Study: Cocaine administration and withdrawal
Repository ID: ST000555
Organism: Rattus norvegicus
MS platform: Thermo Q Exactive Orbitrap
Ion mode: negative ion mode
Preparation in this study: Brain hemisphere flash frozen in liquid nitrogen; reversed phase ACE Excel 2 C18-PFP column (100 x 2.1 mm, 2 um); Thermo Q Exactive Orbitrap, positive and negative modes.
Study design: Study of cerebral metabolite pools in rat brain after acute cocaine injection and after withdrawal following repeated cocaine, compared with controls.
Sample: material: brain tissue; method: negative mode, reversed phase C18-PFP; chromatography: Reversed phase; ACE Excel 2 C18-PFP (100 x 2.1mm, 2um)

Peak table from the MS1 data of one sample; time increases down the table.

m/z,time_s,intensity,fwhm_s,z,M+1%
395.2,110,3.6e4,2,1,17
721.1,110,7.5e3,1,-,-
525.9,110,1.4e4,3,-,-
712.1,110,7.4e3,3,-,-
710.1,110,7.1e3,2,-,-
602.1,110,6.3e3,2,1,34
711.5,110,5.9e3,3,-,-
653.0,110,1.2e4,1,-,-
419.2,110,9.2e3,2,-,-
153.0,110,9.1e3,2,1,19
443.2,111,1.3e4,2,-,-
187.1,111,1.1e4,2,-,-
444.2,111,7.6e3,2,1,47
240.1,111,1.8e4,2,-,-
341.0,111,7.2e3,2,-,-
386.2,112,1.1e4,2,-,-
593.1,112,9.8e3,3,-,-
270.1,112,8.2e3,2,-,-
549.3,112,6.0e3,3,-,-
454.2,112,2.4e4,4,1,20
304.2,112,6.7e3,2,-,-
536.2,112,5.9e3,1,-,-
352.0,113,2.4e4,2,1,22
272.0,113,2.3e4,2,1,26
286.1,113,8.9e3,2,-,-
530.3,113,6.7e3,6,-,-
775.1,114,2.1e4,2,-,-
356.1,114,2.1e4,2,-,-
125.0,114,9.2e3,2,-,-
488.2,114,7.8e3,2,-,-
768.3,114,6.0e3,5,-,-
284.8,114,2.2e4,2,-,-
241.1,114,1.8e4,3,1,24
475.3,114,7.4e3,4,-,-
526.3,115,2.0e4,2,1,35
551.2,115,9.5e3,3,1,54
332.2,115,7.6e3,2,-,-
331.2,115,1.4e4,2,-,-
414.2,115,1.1e4,3,-,-
991.2,115,9.5e3,4,1,35
515.2,115,9.2e3,2,-,-
315.2,115,9.0e3,3,-,-
239.1,115,8.2e3,2,-,-
491.1,115,8.0e3,3,1,46
990.1,115,7.9e3,3,-,-
197.1,115,7.2e3,7,-,-
913.3,115,5.7e3,2,-,-
249.1,116,3.9e4,2,1,14
715.4,116,3.7e4,2,1,45
215.2,116,2.5e4,2,-,-
231.2,116,1.8e4,2,1,16
360.2,116,1.7e4,2,-,-
367.3,116,1.4e4,4,-,-
596.3,116,1.2e4,3,1,53
560.3,116,1.1e4,2,1,45
413.2,116,1.1e4,2,-,-
385.3,116,1.0e4,2,-,-
521.2,116,9.3e3,3,-,-
192.1,116,8.8e3,4,-,-
359.2,116,8.1e3,5,-,-
415.3,116,7.9e3,2,-,-
208.1,116,7.7e3,2,-,-
724.2,116,6.7e3,4,-,-
318.3,116,6.7e3,3,-,-
476.3,116,6.6e3,2,-,-
457.2,116,6.2e3,3,-,-
240.1,116,2.1e4,2,-,-
245.1,116,1.9e4,2,-,-
187.1,116,1.5e4,2,-,-
714.5,116,1.4e4,1,-,-
540.5,116,1.3e4,2,-,-
344.1,116,1.3e4,5,-,-
940.6,116,1.0e4,2,-,-
364.2,116,8.8e3,2,-,-
234.1,116,8.5e3,2,-,-
154.1,116,8.3e3,2,-,-
170.2,116,7.8e3,3,-,-
298.3,116,7.5e3,2,-,-
572.3,116,7.4e3,3,-,-
259.1,116,7.1e3,4,-,-
580.3,116,6.7e3,4,-,-
379.2,116,6.0e3,6,-,-
314.2,117,1.2e4,2,-,-
523.3,117,9.5e3,4,1,52
467.2,117,7.0e3,3,-,-
919.1,117,6.2e3,6,-,-
732.3,117,6.0e3,3,1,72
210.1,117,5.8e3,3,-,-
344.4,117,5.7e3,4,-,-
647.0,117,5.7e3,3,-,-
563.1,117,1.9e4,2,1,45
301.2,117,8.5e3,4,-,-
375.1,117,8.0e3,3,1,34
308.2,117,7.9e3,3,-,-
917.8,117,6.5e3,3,-,-
326.1,117,6.5e3,4,-,-
497.3,117,6.4e3,4,-,-
683.1,117,3.0e4,2,1,63
293.1,117,2.1e4,2,1,12
517.3,117,1.1e4,3,-,-
